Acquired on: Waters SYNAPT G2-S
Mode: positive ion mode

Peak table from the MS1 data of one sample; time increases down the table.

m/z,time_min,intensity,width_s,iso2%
214.919,17.78,2.0e2,41,-
379.822,17.84,4.9e2,71,-
337.860,17.84,4.2e2,66,-
324.833,17.84,4.2e2,34,-
392.825,17.84,2.7e2,16,-
518.732,17.84,2.3e2,26,-
386.839,17.84,1.7e2,26,-
365.104,17.89,6.5e2,37,-
441.295,17.89,2.9e2,57,-
471.762,17.89,2.4e2,42,-
355.073,17.89,2.2e2,16,-
474.776,17.89,2.2e2,54,-
475.810,17.89,1.8e2,45,-
407.820,17.94,5.9e2,62,-
479.745,17.94,3.1e2,26,-
362.923,17.94,2.7e2,44,-
363.823,17.94,2.5e2,29,-
435.784,17.94,2.5e2,26,-
362.820,17.94,2.2e2,30,-
403.807,17.94,2.1e2,29,-
445.811,17.94,1.8e2,17,-
616.711,17.94,1.7e2,29,-
440.796,17.94,1.2e2,29,-
357.807,18.00,3.9e2,57,-
368.838,18.00,3.7e2,41,-
391.812,18.00,3.4e2,85,-
469.756,18.00,3.1e2,65,-
421.781,18.00,2.2e2,37,-
419.774,18.05,3.7e2,97,-
400.804,18.05,3.2e2,50,-
613.157,18.05,2.2e2,84,-
367.805,18.05,1.2e2,37,-
622.730,18.05,1.2e2,34,-
401.797,18.13,3.5e2,37,-
370.837,18.13,3.4e2,37,-
331.846,18.13,2.9e2,52,-
389.818,18.13,2.8e2,34,-
519.322,18.13,2.6e2,26,-
275.889,18.13,2.5e2,42,-
408.854,18.13,2.1e2,34,-
491.741,18.13,2.1e2,42,-
425.800,18.13,2.1e2,29,-
376.844,18.13,1.7e2,27,-
494.772,18.13,1.4e2,28,-
423.786,18.13,1.1e2,31,-
402.802,18.18,7.1e2,34,-
438.830,18.18,2.6e2,101,-
395.794,18.18,2.5e2,23,-
439.798,18.18,2.5e2,60,-
314.873,18.18,1.9e2,27,-
507.753,18.18,1.9e2,23,-
602.721,18.18,1.8e2,44,-
527.157,18.18,1.7e2,44,-
347.847,18.26,3.7e2,91,-
318.861,18.26,3.6e2,106,-
459.761,18.26,2.4e2,62,-
401.771,18.26,1.5e2,26,-
396.791,18.32,3.7e2,71,-
447.808,18.32,3.3e2,119,-
375.846,18.32,3.3e2,63,-
457.762,18.32,3.0e2,98,-
411.793,18.32,2.3e2,20,-
441.818,18.32,1.1e2,28,-
467.794,18.40,3.1e2,83,-
434.746,18.40,2.1e2,45,-
218.867,18.40,1.9e2,39,-
295.871,18.46,3.9e2,144,-
457.771,18.46,3.4e2,68,-
424.893,18.46,2.9e2,74,-
439.754,18.46,2.4e2,28,-
475.801,18.46,1.9e2,39,-
560.910,18.46,1.5e2,20,-
329.848,18.51,8.2e2,20,-
357.841,18.51,5.7e2,28,-
385.837,18.51,4.7e2,26,-
347.817,18.51,4.5e2,84,-
319.848,18.51,2.7e2,39,-
397.832,18.51,2.3e2,74,-
418.882,18.51,2.0e2,20,-
309.853,18.51,1.9e2,24,-
263.871,18.51,1.6e2,25,-
369.832,18.59,7.1e2,91,-
392.818,18.59,5.8e2,34,-
389.811,18.59,3.9e2,68,-
407.815,18.59,3.9e2,45,-
340.839,18.59,3.7e2,95,-
345.851,18.59,3.4e2,19,-
313.879,18.59,3.1e2,40,-
379.788,18.59,2.9e2,125,-
380.827,18.59,2.4e2,37,-
473.835,18.59,2.3e2,47,-
399.830,18.59,2.3e2,35,-
507.780,18.59,2.3e2,42,-
395.823,18.59,1.5e2,28,-
367.833,18.65,6.7e2,123,-
402.808,18.65,5.4e2,35,-
318.853,18.65,4.9e2,56,-
337.863,18.65,3.5e2,45,-
301.850,18.65,3.1e2,44,-
467.787,18.65,2.9e2,62,-
352.827,18.65,2.6e2,25,-
367.801,18.65,2.6e2,47,-
538.280,18.65,2.6e2,19,-
484.764,18.65,2.3e2,45,-
499.758,18.65,1.8e2,32,-
406.791,18.65,1.4e2,31,-
664.165,18.73,4.8e2,19,-
411.760,18.73,3.0e2,26,-
363.814,18.73,2.9e2,51,-
354.867,18.73,2.3e2,66,-
371.807,18.73,2.1e2,40,-
489.739,18.73,2.1e2,55,-
502.762,18.73,2.0e2,80,-
411.804,18.73,1.7e2,28,-
502.744,18.73,1.2e2,25,-
339.830,18.78,5.3e2,58,-
262.862,18.78,3.8e2,20,-
385.849,18.78,3.3e2,28,-
269.908,18.78,3.2e2,56,-
462.772,18.78,3.1e2,47,-
400.796,18.78,2.3e2,27,-
464.776,18.78,2.2e2,20,-
425.793,18.78,2.2e2,45,-
492.781,18.78,2.1e2,15,-
370.831,18.78,1.9e2,20,-
408.848,18.78,1.6e2,35,-
635.135,18.78,1.3e2,31,-
637.687,18.78,1.2e2,26,-
314.876,18.83,4.6e2,28,-
398.828,18.83,3.4e2,37,-
439.789,18.83,3.3e2,130,-
304.890,18.83,2.7e2,37,-
308.857,18.83,2.1e2,37,-
350.821,18.83,1.9e2,28,-
286.919,18.83,1.7e2,17,-
438.823,18.83,1.7e2,34,-
332.846,18.83,1.7e2,32,-
456.767,18.83,1.5e2,30,-
327.847,18.83,1.5e2,12,-
382.819,18.83,1.3e2,25,-
335.859,18.87,4.7e2,52,-
394.791,18.87,3.1e2,33,-
295.839,18.87,3.0e2,63,-
414.761,18.93,2.0e2,16,-
429.771,18.93,2.0e2,54,-
348.842,18.93,1.7e2,30,-
387.799,18.93,1.7e2,27,-
448.808,18.93,1.6e2,19,-
290.862,18.95,3.8e2,15,-
445.802,18.95,2.4e2,109,-
411.753,18.95,2.2e2,11,-
389.781,18.95,2.2e2,35,-
217.861,18.95,1.8e2,26,-
377.852,18.95,1.7e2,37,-
385.843,18.98,8.2e2,89,-
664.175,18.98,5.1e2,135,-
311.840,18.98,4.0e2,52,-
408.821,18.98,3.0e2,83,-
364.822,18.98,2.6e2,25,-
409.815,18.98,2.2e2,27,-
427.765,18.98,2.0e2,24,-
451.751,18.98,1.7e2,82,-
414.274,19.06,3.5e2,35,-
402.803,19.06,3.0e2,26,-
376.855,19.06,3.0e2,43,-
508.099,19.06,2.3e2,37,-
409.822,19.06,2.2e2,22,-
391.822,19.06,1.8e2,44,-
431.801,19.06,1.6e2,26,-
314.846,19.06,1.4e2,11,-
220.934,19.08,9.5e2,235,-
365.106,19.08,6.5e2,45,-
468.753,19.08,3.7e2,23,-
363.819,19.08,3.4e2,43,-
373.813,19.08,3.0e2,21,-
214.916,19.08,2.5e2,19,-
341.835,19.08,2.0e2,21,-
471.758,19.08,2.0e2,32,-
353.832,19.08,1.8e2,49,-
284.880,19.08,1.7e2,36,-
410.801,19.08,1.3e2,39,-
429.239,19.11,5.4e2,44,-
367.826,19.11,3.9e2,35,-
412.796,19.11,3.5e2,39,-
424.791,19.11,3.2e2,44,-
381.820,19.11,2.9e2,20,-
264.861,19.11,2.7e2,21,-
449.779,19.11,2.0e2,18,-
357.803,19.11,2.0e2,57,-
411.760,19.11,1.9e2,39,-
230.889,19.11,1.7e2,29,-
422.853,19.18,2.1e2,51,-
441.792,19.18,2.0e2,68,-
470.759,19.18,1.9e2,25,-
475.808,19.18,1.7e2,21,-
453.785,19.23,3.1e2,49,-
401.798,19.23,3.0e2,73,-
418.779,19.23,2.4e2,32,-
437.824,19.23,2.2e2,51,-
395.796,19.23,1.9e2,14,-
